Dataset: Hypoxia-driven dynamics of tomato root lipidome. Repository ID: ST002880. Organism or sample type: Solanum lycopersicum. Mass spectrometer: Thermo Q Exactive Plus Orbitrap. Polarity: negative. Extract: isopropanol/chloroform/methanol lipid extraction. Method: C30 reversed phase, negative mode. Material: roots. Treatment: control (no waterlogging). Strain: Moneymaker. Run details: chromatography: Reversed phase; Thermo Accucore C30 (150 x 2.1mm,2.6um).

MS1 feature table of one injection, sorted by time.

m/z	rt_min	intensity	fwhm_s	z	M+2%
246.8524	29.05	1.1e5	135	-	-
112.9462	29.24	2.0e5	16	-	-
137.0232	29.29	1.1e5	713	-	-
212.8450	29.29	6.9e4	7	-	-
520.9101	29.32	9.1e4	33	-	-
330.8571	29.32	7.4e4	146	-	-
112.9450	29.37	2.0e5	15	-	-
145.0495	29.49	1.9e5	135	-	-
114.9885	29.49	1.3e5	33	-	-
333.8560	29.54	9.4e4	87	-	-
136.8904	29.59	2.4e5	173	-	-
256.8749	29.59	6.7e4	60	-	-
112.9455	29.64	2.0e5	14	-	-
334.8548	29.64	9.8e4	102	-	-
100.9322	29.66	5.9e5	10	-	-
288.8650	29.66	3.4e5	474	-	-
112.9803	29.66	1.9e5	20	-	-
336.8556	29.66	1.4e5	168	-	-
150.8885	29.66	8.3e4	79	-	-
286.8654	29.85	2.1e5	450	-	-
113.9875	29.92	6.3e5	15	-	-
117.9350	29.92	2.4e5	75	-	-
112.9804	29.92	2.0e5	23	-	-
113.0230	30.06	2.4e5	28	-	-
112.9803	30.06	1.9e5	24	-	-
112.9446	30.08	1.5e5	7	-	-
208.8482	30.12	4.9e5	157	-	-
179.8595	30.12	7.8e4	152	-	-
113.9875	30.15	6.5e5	11	-	-
177.8591	30.17	1.4e5	158	-	-
112.9446	30.31	1.6e5	11	-	-
209.8493	30.32	6.3e5	160	-	-
214.8459	30.32	3.1e5	154	-	-
112.9801	30.32	1.8e5	14	-	-
216.8480	30.32	1.3e5	157	-	-
119.9456	30.32	7.2e4	155	-	-
206.8502	30.35	5.8e5	160	-	-
180.8587	30.37	2.0e5	161	-	-
112.9883	30.37	2.0e5	69	-	-
211.8456	30.37	1.0e5	107	-	-
182.8559	30.37	7.4e4	98	-	-
103.0386	30.39	1.8e5	133	-	-
299.9192	30.46	1.9e5	229	-	-
174.8601	30.47	1.4e5	135	-	-
214.8510	30.49	3.7e5	148	-	-
211.8502	30.49	3.3e5	159	-	-
113.0225	30.49	2.5e5	6	-	-
112.9457	30.49	2.1e5	10	-	-
112.9802	30.49	2.0e5	19	-	-
179.8396	30.49	1.3e5	94	-	-
213.8466	30.49	1.3e5	127	-	-
182.8607	30.49	8.4e4	138	-	-
165.0183	30.49	7.9e4	255	-	-
210.8484	30.51	6.3e5	159	-	-
138.0185	30.51	1.8e5	158	-	-
178.8582	30.51	1.5e5	127	-	-
176.8582	30.51	9.7e4	154	-	-
201.8014	30.56	1.8e5	79	-	-
113.0226	30.59	2.2e5	2	-	-
113.0230	30.64	2.6e5	6	-	-
181.8367	30.64	1.3e5	95	-	-
100.9322	30.73	4.9e5	19	-	-
193.8149	30.77	1.0e5	73	-	-
112.9447	30.78	2.1e5	9	-	-
112.9803	30.80	2.3e5	29	-	-
113.0231	30.81	2.6e5	3	-	-
319.8172	30.83	1.1e5	119	-	-
112.9459	30.85	2.2e5	8	-	-
112.9806	30.85	1.9e5	24	-	-
241.7578	30.90	8.8e4	80	-	-
321.8142	30.93	1.0e5	133	-	-
113.0227	30.95	2.6e5	9	-	-
112.9882	30.95	1.9e5	13	-	-
112.9809	30.97	2.1e5	10	-	-
112.9802	30.98	2.3e5	22	-	-
114.9884	30.98	1.6e5	108	-	-
367.9065	30.98	8.1e4	97	1	-
232.9864	31.00	1.5e5	270	-	-
277.8213	31.06	6.6e4	97	-	-
117.9350	31.07	2.8e5	12	-	-
139.0059	31.09	7.0e4	618	-	-
112.9884	31.10	2.1e5	16	-	-
138.0184	31.15	1.7e5	87	1	-
101.9323	31.15	7.2e4	16	-	-
113.0226	31.17	2.6e5	11	-	-
112.9802	31.19	2.0e5	18	-	-
273.8273	31.19	2.0e5	120	-	-
275.8242	31.19	1.9e5	116	-	-
100.9322	31.24	6.0e5	36	-	-
100.9447	31.24	1.2e5	205	-	-
150.8884	31.24	7.0e4	23	-	-
117.9350	31.33	2.9e5	17	-	-
292.8679	31.33	2.1e5	399	-	-
289.8664	31.33	2.1e5	421	-	-
258.8757	31.33	7.3e4	357	-	-
113.0227	31.35	2.6e5	7	-	-
112.9881	31.35	2.0e5	32	-	-
112.9446	31.37	1.9e5	9	-	-
101.9323	31.37	7.8e4	38	-	-
112.9803	31.46	2.2e5	34	-	-
113.0235	31.51	2.8e5	4	-	-
112.9469	31.51	9.6e4	4	-	-
112.9896	31.57	9.6e4	12	-	-
112.9454	31.58	2.4e5	13	-	-
100.9322	31.65	6.2e5	19	-	-
290.8657	31.67	5.2e5	519	-	-
287.8662	31.67	3.4e5	443	-	-
284.8671	31.67	3.2e5	448	-	-
194.0816	31.67	1.9e5	780	-	-
113.0227	31.78	2.5e5	15	-	-
112.9805	31.80	2.2e5	36	-	-
100.9322	31.83	6.2e5	11	-	-
112.9461	31.83	2.4e5	16	-	-
112.9883	31.89	2.2e5	39	-	-
112.9447	31.95	2.0e5	13	-	-
112.9803	31.96	2.3e5	33	-	-
113.0231	31.99	2.9e5	24	-	-
112.9809	31.99	2.3e5	11	-	-
103.0386	32.01	1.9e5	62	-	-
100.9322	32.09	6.8e5	19	-	-
113.0229	32.12	2.7e5	8	-	-
117.9350	32.15	2.8e5	59	-	-
113.0227	32.15	2.7e5	4	-	-
112.9883	32.22	2.3e5	55	-	-
112.9802	32.22	2.1e5	18	-	-
112.9459	32.28	2.3e5	20	-	-
116.9198	32.30	2.6e5	6	-	-
207.0504	32.30	1.2e5	4	-	-
113.0223	32.39	2.2e5	6	-	-
119.1065	32.47	9.2e4	656	-	-
112.9874	32.49	1.6e5	35	-	-
100.9322	32.50	6.5e5	7	-	-
300.0677	32.52	1.1e5	473	-	-
112.9803	32.55	2.3e5	18	-	-
145.0495	32.55	1.7e5	80	-	-
112.9448	32.56	2.3e5	16	-	-
112.9803	32.65	2.2e5	27	-	-
101.9323	32.65	8.9e4	48	-	-
113.0229	32.66	2.7e5	11	-	-
117.9350	32.68	2.9e5	19	-	-
100.9245	32.77	1.1e5	174	-	-
117.9350	32.79	3.0e5	9	-	-
112.9453	32.79	2.4e5	17	-	-
113.0238	32.79	2.0e5	5	-	-
100.9447	32.85	1.4e5	117	-	-
100.9321	32.86	6.2e5	12	-	-
112.9806	32.86	2.2e5	22	-	-
368.9615	32.86	7.3e4	318	-	-
113.0225	32.88	2.7e5	4	-	-
112.9804	32.96	2.2e5	11	-	-
113.0229	33.02	2.7e5	6	-	-
100.9321	33.03	6.0e5	5	-	-
188.8872	33.05	7.0e4	67	-	-
100.9322	33.11	6.2e5	6	-	-
160.8916	33.12	8.7e4	209	-	-
116.9195	33.14	3.4e5	22	-	-
112.9801	33.17	2.3e5	18	-	-
114.9884	33.17	1.7e5	95	-	-
101.9323	33.17	9.4e4	40	-	-
113.0229	33.18	2.8e5	7	-	-
112.9458	33.34	2.4e5	18	-	-
112.9807	33.38	2.4e5	23	-	-
113.0221	33.38	1.7e5	5	-	-
113.0231	33.43	2.7e5	3	-	-
114.9884	33.48	1.8e5	14	-	-
100.9322	33.50	6.7e5	21	-	-
112.9804	33.50	2.4e5	29	-	-
103.0386	33.51	1.9e5	175	-	-
112.9802	33.64	2.2e5	15	-	-
101.9323	33.65	9.0e4	95	-	-
113.0227	33.67	2.7e5	8	-	-
113.0233	33.80	2.6e5	5	-	-
112.9802	33.82	2.5e5	24	-	-
112.9462	33.82	2.4e5	5	-	-
100.9447	33.87	1.3e5	67	-	-
116.9198	33.91	2.5e5	6	-	-
113.0238	33.93	2.1e5	9	-	-
112.9805	33.96	2.5e5	32	-	-
112.9883	33.96	2.4e5	89	-	-
100.9322	33.97	6.5e5	8	-	-
117.9350	33.99	3.1e5	23	-	-
113.0228	34.03	2.8e5	9	-	-
112.9449	34.08	2.4e5	14	-	-
112.9463	34.21	2.0e5	5	-	-
145.0495	34.24	1.8e5	145	1	-
100.9322	34.28	6.2e5	12	-	-
112.9455	34.28	2.4e5	7	-	-
113.0238	34.31	2.0e5	5	-	-
113.0228	34.38	2.8e5	9	-	-
112.9446	34.41	2.5e5	9	-	-
117.9350	34.44	3.1e5	30	-	-
100.9322	34.47	6.6e5	14	-	-
112.9801	34.48	2.3e5	20	-	-
113.0230	34.50	2.9e5	4	-	-
188.8872	34.51	7.2e4	37	-	-
112.9805	34.65	2.1e5	24	-	-
138.0185	34.65	1.7e5	149	1	-
112.9802	34.70	2.2e5	15	-	-
117.9350	34.73	3.0e5	10	-	-
100.9322	34.76	6.7e5	13	-	-
112.9445	34.76	1.9e5	16	-	-
100.9321	34.83	6.4e5	4	-	-
112.9809	34.87	2.2e5	16	-	-
113.0230	34.89	2.8e5	13	-	-
112.9458	34.95	2.5e5	14	-	-
112.9802	34.97	2.6e5	29	-	-
100.9322	35.01	6.5e5	6	-	-
112.9447	35.01	2.1e5	2	-	-
101.9323	35.07	8.1e4	7	-	-
112.9452	35.13	2.5e5	15	-	-
112.9803	35.20	2.3e5	13	-	-
100.9322	35.23	6.2e5	3	-	-
112.9883	35.23	2.5e5	79	-	-
113.0226	35.24	2.9e5	8	-	-
112.9806	35.30	2.1e5	12	-	-
112.9443	35.30	1.3e5	2	-	-
207.0504	35.38	7.9e4	5	-	-
112.9802	35.43	2.3e5	15	-	-
112.9454	35.45	2.5e5	19	-	-
113.0237	35.51	2.9e5	7	-	-
100.9322	35.55	6.7e5	30	-	-
112.9806	35.55	2.1e5	12	-	-
113.0225	35.56	2.8e5	10	-	-
112.9803	35.61	2.3e5	14	-	-
117.9350	35.64	3.1e5	9	-	-
112.9460	35.69	2.5e5	15	-	-
112.9802	35.69	2.3e5	19	-	-
188.8871	35.69	7.5e4	61	-	-
112.9450	35.76	2.4e5	9	-	-
100.9322	35.85	6.3e5	7	-	-
384.9354	35.86	6.0e5	430	-	-
116.9199	35.95	2.7e5	5	-	-
113.0233	35.98	2.7e5	6	-	-
112.9461	35.99	2.4e5	9	-	-
112.9805	35.99	2.2e5	12	-	-
113.0222	36.02	2.2e5	3	-	-
188.8872	36.04	7.9e4	23	-	-
112.9451	36.12	2.4e5	9	-	-
103.0386	36.15	1.8e5	58	-	-
113.0229	36.19	2.7e5	6	-	-
112.9802	36.22	2.3e5	19	-	-
112.9460	36.25	2.4e5	7	-	-
113.0238	36.25	1.7e5	4	-	-
100.9322	36.27	6.3e5	13	-	-
117.9350	36.27	3.3e5	44	-	-
112.9804	36.27	2.3e5	11	-	-
112.9448	36.30	2.0e5	4	-	-
134.8937	36.31	3.5e5	5	-	-
113.0229	36.37	2.8e5	7	-	-
112.9443	36.38	1.5e5	5	-	-
112.9803	36.40	2.7e5	19	-	-
112.9459	36.43	2.3e5	16	-	-
100.9322	36.48	6.2e5	8	-	-
113.0234	36.50	2.8e5	15	-	-
100.9322	36.54	6.0e5	4	-	-
112.9805	36.54	2.2e5	16	-	-
112.9447	36.56	2.2e5	5	-	-
113.0222	36.56	2.0e5	5	-	-
100.9322	36.61	6.4e5	4	-	-
112.9883	36.61	2.3e5	76	-	-
112.9874	36.61	1.8e5	22	-	-
188.8872	36.62	8.3e4	45	-	-
100.9322	36.64	6.3e5	3	-	-
116.9195	36.64	3.5e5	62	-	-
112.9804	36.64	2.3e5	13	-	-
112.9808	36.64	2.1e5	3	-	-
113.0230	36.69	2.9e5	11	-	-
112.9457	36.74	2.4e5	7	-	-
112.9803	36.76	2.3e5	9	-	-
112.9448	36.80	2.4e5	8	-	-
113.0226	36.84	2.5e5	6	-	-
112.9802	36.88	2.4e5	16	-	-
100.9322	36.90	6.6e5	15	-	-
134.8936	36.90	4.1e5	8	-	-
117.9350	36.90	3.4e5	22	-	-
138.0185	36.90	1.6e5	198	-	-
112.9460	36.92	2.5e5	10	-	-
100.9322	36.98	6.0e5	6	-	-
113.0213	36.98	9.4e4	5	-	-
103.0386	37.00	1.8e5	23	-	-
188.8872	37.03	9.8e4	49	-	-
113.0230	37.04	2.9e5	15	-	-
112.9805	37.06	2.1e5	18	-	-
100.9322	37.07	6.4e5	5	-	-
113.0237	37.10	2.4e5	6	-	-
113.0226	37.17	2.7e5	5	-	-
112.9804	37.17	2.1e5	13	-	-
117.9350	37.20	3.0e5	33	-	-
112.9449	37.20	2.3e5	10	-	-
112.9802	37.22	2.4e5	22	-	-
112.9809	37.25	2.0e5	7	-	-
112.9470	37.27	1.0e5	5	-	-
100.9322	37.33	6.3e5	13	-	-
113.0228	37.33	2.9e5	12	-	-
112.9444	37.38	2.0e5	8	-	-
113.0232	37.44	2.5e5	5	-	-
112.9457	37.49	2.4e5	27	-	-
112.9805	37.53	2.4e5	16	-	-
520.9101	37.65	2.4e5	198	-	-
113.0226	37.68	2.8e5	7	-	-
112.9467	37.68	1.1e5	3	-	-
112.9884	37.77	2.5e5	110	-	-
112.9451	37.77	2.5e5	13	-	-
112.9804	37.77	2.4e5	25	-	-
100.9322	37.78	6.5e5	36	-	-
117.9350	37.78	3.1e5	23	-	-
100.9447	37.78	1.6e5	244	-	-
113.0227	37.88	2.8e5	10	-	-
112.9455	38.00	2.4e5	14	-	-
112.9803	38.00	2.4e5	30	-	-
113.0232	38.11	2.8e5	4	-	-
138.0185	38.13	1.6e5	24	-	-
100.9322	38.15	6.1e5	11	-	-
117.9350	38.15	3.0e5	12	-	-
103.0386	38.18	1.9e5	63	-	-
112.9895	38.22	1.2e5	109	-	-
113.0225	38.28	2.4e5	4	-	-
112.9810	38.28	1.9e5	12	-	-
103.0386	38.29	1.9e5	16	-	-
112.9462	38.31	2.4e5	9	-	-
113.0228	38.33	2.9e5	6	-	-
112.9806	38.33	2.0e5	31	-	-
112.9907	38.33	6.7e4	107	-	-
231.9314	38.35	6.6e5	36	-	-
249.9779	38.35	8.5e4	224	-	-
215.0093	38.35	7.3e4	65	-	-
236.9299	38.37	6.8e5	9	-	-
230.9313	38.37	3.9e5	9	-	-
235.9308	38.37	2.2e5	9	-	-
204.9398	38.37	1.7e5	39	-	-
160.8917	38.37	1.6e5	21	-	-
202.9390	38.37	1.3e5	14	-	-
201.9401	38.37	1.2e5	12	-	-
161.8930	38.37	1.0e5	22	-	-
137.0344	38.37	8.7e4	70	-	-
164.8945	38.37	8.7e4	25	-	-
200.9395	38.37	7.6e4	15	-	-
203.9403	38.37	6.7e4	12	-	-
233.9303	38.40	4.9e5	10	-	-
234.9292	38.40	4.5e5	11	-	-
238.9320	38.40	3.1e5	9	-	-
117.9177	38.40	3.0e5	6	-	-
232.9296	38.40	2.7e5	9	-	-
113.0235	38.40	2.5e5	7	-	-
131.9143	38.40	2.5e5	6	-	-
452.9229	38.40	2.4e5	5	-	-
114.9885	38.40	1.9e5	273	-	-
264.9345	38.40	1.3e5	6	-	-
198.9411	38.40	1.3e5	18	-	-
127.0364	38.40	1.1e5	8	-	-
134.9205	38.40	1.1e5	6	-	-
157.0107	38.40	8.3e4	9	-	-
332.9221	38.40	8.2e4	6	-	-
128.9583	38.43	5.0e5	6	-	-
260.9163	38.43	4.6e5	6	-	-
261.9142	38.43	4.5e5	8	-	-
328.9040	38.43	2.0e5	6	-	-
262.9118	38.43	1.9e5	6	-	-
329.9015	38.43	1.8e5	6	-	-
176.9124	38.43	1.8e5	8	-	-
396.8910	38.43	9.1e4	5	-	-
397.8890	38.43	8.8e4	8	-	-
196.9463	38.43	6.7e4	6	-	-
142.9278	38.45	6.7e5	8	-	-
114.9327	38.45	6.3e5	70	-	-
100.9245	38.45	4.7e5	11	-	-
101.9227	38.45	1.4e5	54	-	-
118.9351	38.45	1.3e5	21	-	-
161.9175	38.45	1.3e5	18	-	-
102.9305	38.45	1.1e5	53	-	-
226.9625	38.45	9.3e4	11	-	-
343.9948	38.45	9.0e4	5	-	-
125.9276	38.45	7.7e4	8	-	-
312.8364	38.48	2.5e5	9	1	-
228.9054	38.48	1.9e5	19	-	-
156.8938	38.48	1.7e5	19	-	-
235.0847	38.48	1.1e5	18	-	-
144.9161	38.48	8.1e4	14	-	-
224.8799	38.51	5.5e5	20	-	-
221.8783	38.51	4.9e5	14	-	-
218.8774	38.51	4.8e5	20	-	-
190.8876	38.51	3.6e5	21	-	-
187.8880	38.51	2.4e5	22	-	-
184.8890	38.51	2.3e5	20	-	-
162.8924	38.51	2.2e5	29	-	-
188.8870	38.51	2.1e5	19	-	-
159.8928	38.51	1.6e5	22	-	-
192.8897	38.51	1.4e5	21	-	-
189.8882	38.51	1.3e5	19	-	-
186.8873	38.51	1.2e5	23	-	-
158.8921	38.51	9.1e4	19	-	-
333.8559	38.53	2.2e5	13	-	-
330.8570	38.53	1.8e5	14	1	67
242.9056	38.53	1.3e5	40	-	-
336.8557	38.55	3.5e5	13	1	35
274.8958	38.55	2.5e5	44	-	-
334.8547	38.55	2.4e5	13	-	-
335.8561	38.55	1.6e5	15	-	-
160.9782	38.55	7.2e4	16	-	-
101.9323	38.58	4.6e5	118	-	-
